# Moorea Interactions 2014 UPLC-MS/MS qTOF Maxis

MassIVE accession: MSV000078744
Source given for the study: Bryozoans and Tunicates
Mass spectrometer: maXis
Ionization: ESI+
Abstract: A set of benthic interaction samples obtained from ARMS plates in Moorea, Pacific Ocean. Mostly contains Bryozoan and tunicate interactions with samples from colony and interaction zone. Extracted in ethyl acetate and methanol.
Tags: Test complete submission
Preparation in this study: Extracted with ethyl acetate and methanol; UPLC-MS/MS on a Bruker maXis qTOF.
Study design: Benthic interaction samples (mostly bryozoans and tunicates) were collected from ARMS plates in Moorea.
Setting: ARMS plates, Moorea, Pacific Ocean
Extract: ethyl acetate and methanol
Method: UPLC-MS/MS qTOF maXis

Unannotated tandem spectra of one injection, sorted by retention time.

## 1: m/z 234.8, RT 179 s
51.3	305
114.3	343
116.9	404
130.9	320
133.5	214
149.8	282
150.9	656
156.9	297
158.8	579
168.8	267
174.8	389
174.9	412
178.8	412
183.8	107
183.8	480
187.9	412
190.9	183
194.8	458
198.8	259
199.8	351
200.8	320
213.8	374
216.8	747
217.8	297
218.8	290
218.8	175
234.6	175
234.8	999
234.8	252
235.2	76

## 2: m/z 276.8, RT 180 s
56.7	321
83.3	257
110.9	385
122.7	235
133.0	350
134.9	250
142.9	285
142.9	350
143.3	428
148.9	300
152.9	350
167.3	378
176.9	278
179.8	285
188.9	278
194.8	450
196.8	307
198.8	285
200.8	300
204.8	257
209.8	264
212.9	300
214.9	228
216.8	214
217.8	335
218.8	321
232.8	350
234.8	999
235.8	221
236.8	207
237.7	185
249.9	185
250.8	450
252.8	364
274.8	235
275.0	342

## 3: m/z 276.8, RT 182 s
114.4	220
116.9	178
117.6	95
134.9	363
136.9	49
150.7	129
152.9	106
156.4	166
162.8	132
174.9	148
182.8	197
185.8	132
190.8	197
198.8	322
200.8	174
208.8	151
216.8	129
216.8	136
217.8	140
218.8	148
228.8	155
230.8	76
232.8	174
234.8	999
235.8	91
236.8	132
241.0	125
243.8	185
245.8	132
250.8	151
264.0	38

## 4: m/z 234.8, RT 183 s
55.4	375
65.0	250
65.9	336
73.9	250
82.3	297
97.0	359
97.9	320
97.9	234
100.4	398
101.2	258
121.3	429
121.4	406
123.6	336
133.9	351
140.9	312
144.0	242
148.8	242
148.9	320
150.9	695
156.9	343
164.0	500
180.8	445
182.9	406
183.8	382
184.8	289
187.0	406
196.8	265
198.8	468
199.8	297
200.8	437
208.8	242
216.8	788
217.8	382
222.8	265
231.8	406
234.8	999

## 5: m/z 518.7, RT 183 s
116.0	280
328.2	484
368.7	379
373.7	386
388.6	257
389.6	318
394.1	325
395.2	999
396.2	265
400.1	325
407.6	280
409.7	310
412.7	371
419.6	333
423.6	371
424.2	250
433.2	295
434.6	356
437.5	333
442.2	318
442.7	242
446.6	325
447.6	310
450.1	288
450.2	280
451.2	696
451.7	265
462.9	310
472.0	212
484.6	250
492.9	333
498.2	704
500.5	325
508.9	340
516.2	272
519.0	295

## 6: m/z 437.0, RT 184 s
71.7	89
127.0	277
144.9	294
155.0	339
206.9	508
208.6	339
214.9	54
253.0	232
289.7	143
303.9	250
315.1	366
327.1	259
333.7	321
336.7	366
338.7	455
338.9	366
340.7	518
342.6	214
343.6	419
345.9	384
355.6	303
357.0	223
357.9	294
359.1	366
368.7	455
378.6	321
381.1	98
388.3	526
390.5	241
397.6	312
412.0	384
414.6	348
416.6	473
420.7	392
436.9	170
437.0	999

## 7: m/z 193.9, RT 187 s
61.5	441
92.9	607
96.5	59
97.9	460
100.9	304
102.1	607
106.6	264
115.4	382
116.9	470
131.1	323
134.9	362
136.9	382
138.0	343
142.1	88
169.0	274
178.8	98
181.0	999
182.8	450
192.0	382

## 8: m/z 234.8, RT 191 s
45.8	287
53.7	268
57.0	229
73.0	104
78.8	327
104.9	215
105.0	235
106.0	144
108.9	248
116.8	242
120.9	170
126.7	222
128.0	261
130.0	72
135.0	235
140.9	215
145.6	209
152.6	215
156.9	72
158.9	163
163.9	307
164.9	189
166.0	215
168.8	242
168.9	320
175.3	248
178.8	287
182.8	215
190.8	248
198.8	353
200.8	222
206.8	189
208.8	366
216.8	379
217.8	255
234.8	999

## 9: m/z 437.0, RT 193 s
137.0	157
194.8	131
197.8	172
213.8	131
233.8	142
242.7	142
242.9	150
253.9	101
254.3	90
254.4	79
258.8	142
284.5	202
300.7	131
305.1	172
317.0	146
319.8	22
320.7	82
323.7	150
330.2	45
347.0	41
359.7	165
368.7	86
368.7	30
369.7	135
378.6	86
379.0	142
386.6	168
386.8	150
396.7	172
405.3	116
425.8	37
427.8	109
428.1	150
435.1	153
437.0	999
437.1	37

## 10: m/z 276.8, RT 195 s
57.6	212
67.8	242
70.4	227
120.0	394
121.7	386
124.9	333
134.9	325
140.0	371
153.9	295
154.8	288
156.9	212
158.9	356
161.0	462
163.8	235
166.8	447
170.9	227
174.8	484
178.9	462
187.9	333
191.8	431
194.8	394
195.0	318
197.0	288
197.9	295
198.8	409
199.8	288
199.8	386
207.8	333
212.9	333
216.8	250
217.8	250
234.8	999
236.8	257
252.8	379
257.1	280
273.8	197

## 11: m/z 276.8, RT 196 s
48.1	156
50.7	166
63.7	182
101.9	270
106.0	281
106.4	229
116.9	208
130.9	193
134.9	245
139.0	187
152.9	265
162.8	187
164.8	270
166.3	208
167.0	166
174.9	172
180.8	120
181.7	245
187.0	219
198.0	219
198.8	380
201.8	208
212.8	135
216.1	239
216.8	406
217.8	229
221.3	187
226.6	114
230.8	265
234.8	999
235.8	182
236.8	224
244.8	120
248.8	140
251.9	109
253.8	255

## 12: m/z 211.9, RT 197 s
48.4	34
51.3	34
98.1	61
104.9	116
106.9	999
107.9	333
115.9	340
120.0	184
120.9	285
120.9	469
122.9	265
124.9	258
125.2	109
125.9	279
133.9	374
134.4	88
134.9	408
134.9	306
137.9	340
138.9	285
140.9	313
141.9	245
142.9	333
156.9	408
158.9	211
159.1	245
164.1	88
164.5	68
165.3	82
172.9	347
174.9	231
176.8	231
177.3	61
178.9	313
194.8	245
207.3	150

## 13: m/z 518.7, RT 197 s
60.5	519
214.9	392
282.9	460
312.7	548
317.0	362
336.9	372
339.3	685
339.8	392
342.7	382
342.8	568
348.3	401
356.6	401
387.2	362
388.7	470
389.6	529
395.2	431
404.2	460
410.6	382
416.0	372
418.3	401
424.2	460
433.2	431
440.9	470
447.6	558
451.2	999
452.2	529
456.0	460
457.5	470
474.9	372
478.0	598
480.8	441
484.5	490
485.0	401
498.2	401
503.0	470
507.2	411

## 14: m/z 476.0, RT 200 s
133.0	999
134.5	39
134.8	137
148.0	157
149.0	327
184.8	144
225.9	202
233.3	39
288.9	261
294.8	39
299.0	183
314.7	261
316.7	313
320.7	346
333.2	307
343.6	300
351.6	346
354.6	261
358.6	242
372.8	235
378.4	72
388.2	320
389.6	196
390.6	274
395.8	111
397.2	248
418.6	268
430.6	189
436.9	222
437.6	196
440.0	209
460.9	137
473.1	189

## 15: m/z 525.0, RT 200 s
50.8	300
103.5	243
165.9	217
194.9	72
231.3	166
238.9	207
250.9	207
277.0	197
285.0	228
331.2	316
351.5	88
368.6	135
398.2	67
404.6	88
410.7	145
413.0	212
413.0	176
419.5	155
424.6	331
429.3	109
432.5	150
432.6	186
437.0	124
440.6	135
455.4	114
455.8	259
468.0	310
504.2	254
522.9	186
525.0	999
525.1	228

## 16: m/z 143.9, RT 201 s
115.9	333
119.1	40
120.9	309
133.9	999
133.9	301
134.4	95
134.9	254

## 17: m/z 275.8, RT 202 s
49.1	192
74.4	246
74.4	246
101.9	176
112.8	246
134.9	214
142.4	139
152.9	208
161.8	150
162.8	192
166.9	235
173.8	251
180.8	267
187.8	166
189.3	203
194.8	203
195.8	171
198.8	240
198.9	128
199.0	192
199.8	192
200.8	166
203.9	289
208.8	214
213.5	160
216.8	593
216.8	203
231.8	203
234.8	999
236.8	235
242.8	267
253.8	155
262.8	315
270.7	240
272.8	155
274.1	171

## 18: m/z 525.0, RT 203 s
157.0	77
206.9	53
221.0	40
232.8	60
279.9	42
292.7	49
293.0	52
296.8	53
299.8	54
306.9	52
310.7	44
334.7	43
352.7	69
359.7	65
376.6	73
395.1	45
395.2	40
395.7	50
412.6	42
414.6	47
422.1	54
432.6	49
434.6	45
436.3	45
442.2	72
442.9	42
453.9	40
457.5	58
467.7	43
471.5	47
475.6	50
486.5	60
503.5	55
520.0	45
522.9	42
525.0	999

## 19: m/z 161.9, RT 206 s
105.5	92
106.9	518
113.9	296
115.9	527
116.9	333
118.9	426
122.9	472
122.9	296
123.9	370
124.9	389
133.9	999
134.9	426
142.9	481
143.9	426
145.9	416
152.9	278
156.9	389

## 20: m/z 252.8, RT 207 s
60.8	99
60.8	145
96.9	149
111.7	169
115.0	186
135.0	182
139.0	145
143.0	153
144.9	186
164.8	157
174.9	161
175.0	116
176.8	190
180.8	351
181.9	182
185.9	140
186.3	186
198.8	421
199.8	128
200.8	70
201.8	91
212.8	182
216.8	367
217.8	173
224.2	190
234.8	999
236.8	206
236.8	140
237.4	70
237.8	223
239.8	215
247.7	153
252.8	343

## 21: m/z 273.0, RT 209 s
97.1	328
102.9	209
117.7	276
121.2	462
123.4	306
136.9	298
152.9	224
155.0	395
180.8	328
185.0	291
196.8	75
198.8	283
202.8	276
205.3	268
212.3	403
213.8	216
216.8	194
218.8	37
226.8	328
229.8	320
234.8	999
236.3	119
238.8	388
240.3	477
246.7	231
252.4	112
252.8	507
252.8	320
253.2	67
253.3	239
261.2	328
264.9	320
269.7	336
272.8	164

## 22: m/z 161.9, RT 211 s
85.0	45
88.9	428
100.9	285
102.0	455
115.0	473
117.5	232
124.9	767
126.7	205
133.9	999
134.9	508
156.9	348

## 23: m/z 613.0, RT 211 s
133.0	54
161.0	78
246.2	52
358.7	82
368.0	74
382.1	68
398.6	80
420.6	74
431.0	58
431.1	138
447.6	78
470.6	58
505.5	74
511.6	102
550.6	82
609.8	76
610.9	58
613.0	999
613.2	24

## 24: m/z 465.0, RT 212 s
74.6	331
109.3	177
184.0	320
214.8	217
242.8	245
253.9	257
272.7	285
278.9	268
281.0	268
300.7	240
302.0	154
310.7	188
314.7	251
315.2	217
323.0	166
332.7	154
334.6	166
335.7	171
338.2	200
347.7	223
352.6	280
359.0	263
366.7	148
368.7	291
369.6	337
369.6	160
370.7	234
418.0	183
420.6	274
425.6	217
428.6	211
438.5	303
460.1	291
463.0	211
465.0	999
465.0	240

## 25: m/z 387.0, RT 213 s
62.2	135
84.1	169
130.6	165
153.3	161
193.6	177
205.0	158
205.0	999
206.0	165
208.9	111
215.8	200
222.7	138
234.8	169
234.8	115
239.9	154
243.7	169
251.8	219
254.9	192
266.8	227
278.9	135
288.9	115
293.2	127
293.7	154
299.7	192
300.7	146
304.2	219
308.7	154
310.7	142
325.0	135
326.7	131
328.0	119
336.7	138
338.7	158
350.6	184
368.7	150
382.7	181
386.9	188

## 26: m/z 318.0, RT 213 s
51.6	371
76.1	371
85.3	390
103.9	361
141.7	371
147.5	428
150.0	352
158.3	619
178.0	314
198.8	409
205.0	999
206.9	361
222.7	438
223.8	323
228.8	419
229.8	352
230.8	342
232.9	390
250.8	552
252.8	438
253.3	485
253.8	571
256.8	390
258.7	419
261.2	323
267.5	361
269.8	400
276.0	314
289.0	400
293.0	419
293.8	400
295.7	619
296.7	761
298.9	371
312.3	466
318.1	390

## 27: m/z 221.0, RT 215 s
47.7	500
60.6	427
88.0	62
90.4	385
92.8	520
97.9	187
116.0	999
116.9	302
120.9	427
125.8	562
126.9	510
129.4	239
131.9	395
132.8	291
134.9	468
142.0	281
144.9	416
158.9	437
173.9	406
176.9	500
179.9	427
188.8	333
191.0	333
215.9	510
216.8	385

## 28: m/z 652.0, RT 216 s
56.5	654
133.0	218
133.0	872
177.0	999
178.0	218
221.0	581
265.0	745
267.5	254
283.0	381
288.7	745
336.0	182
403.6	672
410.5	490
431.1	726
441.0	291
448.6	472
457.5	254
459.0	618
462.6	400
476.0	182
476.6	708
476.7	581
482.5	236
502.7	726
503.6	872
538.6	490
554.4	599
580.4	781
588.4	381
602.9	599
632.4	654
633.5	182
635.0	363
636.0	545
652.0	672

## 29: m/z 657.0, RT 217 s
133.0	189
151.0	175
220.0	194
365.9	121
378.9	131
390.6	218
407.8	213
428.6	175
438.7	58
439.3	155
463.1	228
469.0	145
474.5	228
474.9	165
487.0	262
493.5	291
509.8	155
536.5	82
556.5	150
558.7	160
578.4	131
580.6	155
589.0	170
593.6	116
594.4	102
608.4	126
646.4	58
657.0	999

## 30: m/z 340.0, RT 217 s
111.0	734
130.9	734
137.0	593
149.0	749
157.0	609
161.0	562
167.0	734
197.0	718
200.8	624
208.0	624
220.7	578
242.8	531
249.7	827
250.8	843
257.4	624
258.8	796
260.8	859
263.7	624
266.7	656
269.8	983
270.7	531
278.8	702
280.7	999
284.8	749
293.8	656
294.7	749
296.0	687
299.7	578
302.7	827
310.7	687
315.5	796
329.7	921
330.2	702
330.7	874
340.0	702
340.1	546

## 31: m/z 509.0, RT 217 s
65.3	603
93.5	49
264.8	297
307.8	425
314.7	455
323.9	307
326.5	208
332.7	326
335.0	534
337.9	495
362.1	386
368.6	307
369.6	178
372.6	386
377.8	59
384.9	287
386.7	415
388.6	415
392.6	396
392.8	396
398.6	495
402.7	435
408.3	455
408.6	366
438.3	326
442.4	346
442.9	267
446.6	356
448.5	376
455.5	237
465.5	524
506.9	475
509.0	999

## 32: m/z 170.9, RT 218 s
48.5	320
88.9	81
97.9	268
104.9	249
106.5	191
115.4	115
116.9	148
118.0	301
122.0	268
124.5	220
124.9	507
126.0	67
126.0	153
127.4	110
127.9	186
128.8	124
129.9	201
131.8	96
131.9	139
133.5	277
133.9	794
134.0	287
134.4	81
134.9	999
142.5	215
142.9	555
146.9	177
152.9	201
155.9	158
160.9	172
160.9	291
168.9	215
169.0	29
170.9	244

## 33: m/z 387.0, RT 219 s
58.0	35
99.2	41
108.0	67
125.9	34
128.6	37
138.1	38
144.2	33
161.9	42
169.6	67
173.1	48
174.9	55
178.0	185
179.0	38
182.9	34
189.1	39
196.0	44
201.2	55
205.0	999
206.0	164
207.4	38
213.8	54
223.0	36
248.8	59
263.7	64
272.9	55
273.8	63
274.0	42
274.7	43
276.7	42
276.9	45
294.0	37
295.7	38
296.9	34
306.7	39
318.7	52
320.7	59

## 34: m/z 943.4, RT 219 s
108.0	51
126.0	102
417.9	410
658.9	495
668.3	290
675.3	316
783.4	256
785.4	154
797.4	239
799.2	43
812.2	435
814.2	307
816.9	94
848.2	324
859.3	137
880.4	94
898.7	188
932.7	162
939.4	273
943.4	999
943.5	256

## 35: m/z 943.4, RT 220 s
131.1	27
172.7	32
205.0	266
315.0	218
386.9	27
442.7	165
551.7	138
640.3	106
676.9	74
688.5	27
783.3	282
797.2	202
839.5	85
847.1	159
879.1	133
933.6	165
941.9	53
943.4	999
943.5	255

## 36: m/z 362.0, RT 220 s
152.1	306
156.0	493
177.0	240
183.0	333
192.8	393
205.0	260
221.8	300
231.9	193
248.8	246
253.3	313
253.8	393
257.9	206
261.3	353
266.9	260
274.7	366
279.7	220
280.9	326
281.7	280
299.7	300
300.7	213
300.7	346
301.7	286
302.7	280
311.7	313
320.7	220
323.7	233
325.7	406
338.7	233
340.2	273
341.7	240
349.0	313
350.2	320
359.0	386
359.0	200
359.5	346
362.0	999

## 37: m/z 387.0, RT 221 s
114.9	11
178.0	222
179.0	28
196.0	22
205.0	999
206.0	122
211.5	11
223.0	15
224.0	12

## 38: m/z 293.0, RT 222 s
113.0	346
117.0	315
131.4	369
143.9	423
186.8	353
188.5	307
193.8	515
194.0	476
194.8	469
195.0	430
198.0	300
202.0	622
206.5	377
208.8	353
211.0	315
212.0	999
212.0	284
213.0	292
226.9	338
230.0	799
232.2	400
233.5	361
234.8	292
243.9	676
244.8	453
248.0	530
251.9	300
253.0	307
257.8	361
258.8	400
258.8	377
260.8	323
266.8	384
269.7	330
274.7	323
275.8	446

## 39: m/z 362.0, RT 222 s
55.6	241
84.2	248
102.3	255
148.9	290
154.9	248
156.0	581
182.9	85
182.9	78
183.0	999
183.9	78
194.8	170
202.1	305
222.8	248
222.8	198
225.8	347
226.8	319
228.8	376
231.9	305
238.8	369
240.0	283
244.9	213
247.1	92
249.9	184
256.9	248
263.7	227
274.7	255
278.8	418
279.7	149
280.9	262
284.7	333
302.8	283
315.7	220
318.7	283
335.0	305
337.3	170
340.0	184

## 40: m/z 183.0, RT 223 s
88.9	282
89.4	282
96.7	267
97.9	225
97.9	246
98.9	220
103.3	246
104.9	293
106.9	471
107.4	309
107.9	408
115.0	267
115.9	340
116.7	225
116.9	366
120.4	272
122.9	282
124.9	261
127.9	251
131.9	251
133.9	999
134.9	225
136.9	225
138.9	298
138.9	523
142.9	371
143.9	246
145.4	309
146.4	272
156.9	230
160.8	282
163.9	309
172.9	246
173.4	282
174.9	277
174.9	251
